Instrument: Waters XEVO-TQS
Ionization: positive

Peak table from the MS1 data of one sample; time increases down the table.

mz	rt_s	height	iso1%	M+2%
848.308	612	2.2e7	-	-
848.179	612	2.0e7	-	-
836.146	612	1.7e7	-	-
796.591	612	1.6e7	-	-
848.371	613	2.1e7	-	-
848.756	613	1.7e7	-	-
848.692	614	1.9e7	-	-
848.051	614	1.8e7	-	-
796.207	614	1.7e7	-	-
268.242	614	1.6e7	-	-
848.435	615	2.1e7	-	-
796.335	615	2.0e7	-	-
537.485	615	1.8e7	-	-
848.500	616	2.0e7	-	-
796.271	616	1.8e7	-	-
796.399	616	1.8e7	-	-
796.655	616	1.7e7	-	-
849.460	616	1.7e7	-	-
848.563	617	1.9e7	-	-
613.017	618	2.1e7	-	-
848.627	618	1.8e7	-	-
848.243	619	1.9e7	-	-
687.267	620	2.0e7	-	-
570.003	620	1.8e7	-	-
848.819	623	1.9e7	-	-
542.606	624	1.7e7	-	-
570.707	625	1.8e7	-	-
268.306	625	1.7e7	-	-
537.421	627	1.9e7	-	-
541.902	627	1.6e7	-	-
810.352	630	1.6e7	-	-
613.145	633	2.0e7	-	-
612.953	634	2.1e7	-	-
613.081	634	2.0e7	-	-
460.415	634	1.7e7	-	-
613.209	634	1.7e7	-	-
537.293	635	2.2e7	-	-
612.633	635	2.2e7	-	-
613.273	635	1.7e7	-	-
402.291	635	1.6e7	-	-
267.986	636	1.7e7	-	-
537.613	636	1.7e7	-	-
326.305	636	1.5e7	-	-
537.805	637	1.9e7	-	-
570.771	637	1.5e7	-	-
536.781	638	2.5e7	-	-
536.589	638	2.5e7	-	-
537.165	638	2.5e7	-	-
537.998	638	2.1e7	-	-
538.061	641	1.9e7	-	-
537.549	643	1.9e7	-	-
612.889	646	2.1e7	-	-
612.825	646	2.1e7	-	-
487.877	646	1.7e7	-	-
612.505	647	2.3e7	-	-
537.357	647	2.0e7	-	-
460.095	648	1.6e7	-	-
460.480	649	1.7e7	-	-
835.122	649	1.4e7	-	-
537.869	651	1.9e7	-	-
835.058	651	1.6e7	-	-
268.242	652	2.0e7	-	-
537.677	652	2.0e7	-	-
268.050	652	1.7e7	-	-
612.569	654	2.2e7	-	-
460.415	654	1.8e7	-	-
687.331	655	1.5e7	-	-
326.369	655	1.5e7	-	-
402.355	656	1.6e7	-	-
535.437	657	2.4e7	-	-
761.195	657	1.5e7	-	-
537.037	658	2.6e7	-	-
536.717	658	2.5e7	-	-
268.114	658	1.7e7	-	-
612.697	659	2.2e7	-	-
388.656	659	1.8e7	-	-
687.267	660	1.6e7	-	-
268.306	661	1.6e7	-	-
402.419	661	1.5e7	-	-
536.653	664	2.4e7	-	-
612.761	664	2.2e7	-	-
268.242	665	1.5e7	-	-
536.909	666	2.6e7	-	-
537.934	666	2.0e7	-	-
326.113	666	1.4e7	-	-
536.525	667	2.5e7	-	-
537.229	667	2.4e7	-	-
538.190	667	1.7e7	-	-
268.370	668	1.4e7	-	-
537.613	669	1.8e7	-	-
387.760	669	1.8e7	-	-
402.099	671	1.7e7	-	-
536.845	674	2.5e7	-	-
326.433	674	1.5e7	-	-
834.674	674	1.5e7	-	-
834.930	674	1.4e7	-	-
537.742	675	1.8e7	-	-
834.866	675	1.6e7	-	-
326.241	676	1.5e7	-	-
538.126	677	1.8e7	-	-
326.369	680	1.5e7	-	-
834.610	682	1.5e7	-	-
571.347	682	1.3e7	-	-
761.195	683	1.4e7	-	-
834.674	683	1.4e7	-	-
834.802	684	1.5e7	-	-
687.267	685	1.5e7	-	-
402.355	686	1.5e7	-	-
402.419	687	1.5e7	-	-
613.273	688	1.5e7	-	-
268.242	689	1.8e7	-	-
268.114	689	1.5e7	-	-
326.305	689	1.5e7	-	-
570.707	692	1.4e7	-	-
761.259	692	1.4e7	-	-
239.754	692	1.3e7	-	-
326.561	693	1.4e7	-	-
267.986	695	1.4e7	-	-
570.771	698	1.4e7	-	-
538.190	700	1.5e7	-	-
761.003	700	1.4e7	-	-
761.067	701	1.5e7	-	-
570.707	704	1.6e7	-	-
326.369	704	1.4e7	-	-
538.254	704	1.3e7	-	-
760.811	706	1.5e7	-	-
239.754	706	1.3e7	-	-
537.549	707	1.4e7	-	-
402.355	708	1.6e7	-	-
267.986	709	1.5e7	-	-
326.113	711	1.3e7	-	-
326.369	712	1.5e7	-	-
402.419	712	1.4e7	-	-
268.434	712	1.3e7	-	-
268.114	718	1.5e7	-	-
326.305	718	1.4e7	-	-
326.498	718	1.3e7	-	-
570.771	720	1.4e7	-	-
542.606	720	1.3e7	-	-
571.411	720	1.3e7	-	-
488.005	720	1.2e7	-	-
537.805	721	1.6e7	-	-
761.003	721	1.3e7	-	-
326.113	722	1.3e7	-	-
538.190	723	1.2e7	-	-
516.746	724	1.3e7	-	-
326.561	725	1.3e7	-	-
537.549	725	1.3e7	-	-
402.099	728	1.4e7	-	-
570.835	728	1.4e7	-	-
239.754	728	1.3e7	-	-
760.619	731	1.3e7	-	-
485.700	732	1.4e7	-	-
834.482	732	1.2e7	-	-
488.005	734	1.3e7	-	-
268.498	736	1.2e7	-	-
761.003	737	1.2e7	-	-
460.608	739	1.6e7	-	-
240.586	740	1.4e7	-	-
760.939	742	1.5e7	-	-
326.113	742	1.3e7	-	-
267.922	742	1.2e7	-	-
541.902	744	1.4e7	-	-
402.548	744	1.4e7	-	-
488.069	745	1.2e7	-	-
326.561	746	1.4e7	-	-
387.760	747	1.6e7	-	-
760.875	749	1.4e7	-	-
834.482	750	1.4e7	-	-
401.971	752	1.5e7	-	-
326.433	754	1.6e7	-	-
326.305	754	1.5e7	-	-
612.825	757	1.3e7	-	-
687.203	757	1.3e7	-	-
326.049	758	1.3e7	-	-
761.003	761	1.4e7	-	-
488.069	761	1.4e7	-	-
536.973	761	1.3e7	-	-
268.498	761	1.2e7	-	-
760.875	762	1.4e7	-	-
401.907	762	1.4e7	-	-
612.569	762	1.3e7	-	-
536.909	763	1.3e7	-	-
537.165	764	1.4e7	-	-
760.811	764	1.4e7	-	-
268.434	767	1.4e7	-	-
761.067	767	1.3e7	-	-
612.761	768	1.5e7	-	-
326.049	768	1.2e7	-	-
760.683	769	1.5e7	-	-
760.747	769	1.5e7	-	-
402.548	770	1.2e7	-	-
537.037	772	1.2e7	-	-
488.453	772	1.2e7	-	-
570.003	777	1.7e7	-	-
401.971	778	1.6e7	-	-
570.771	779	1.3e7	-	-
687.267	779	1.2e7	-	-
516.746	784	1.4e7	-	-
305.692	785	1.3e7	-	-
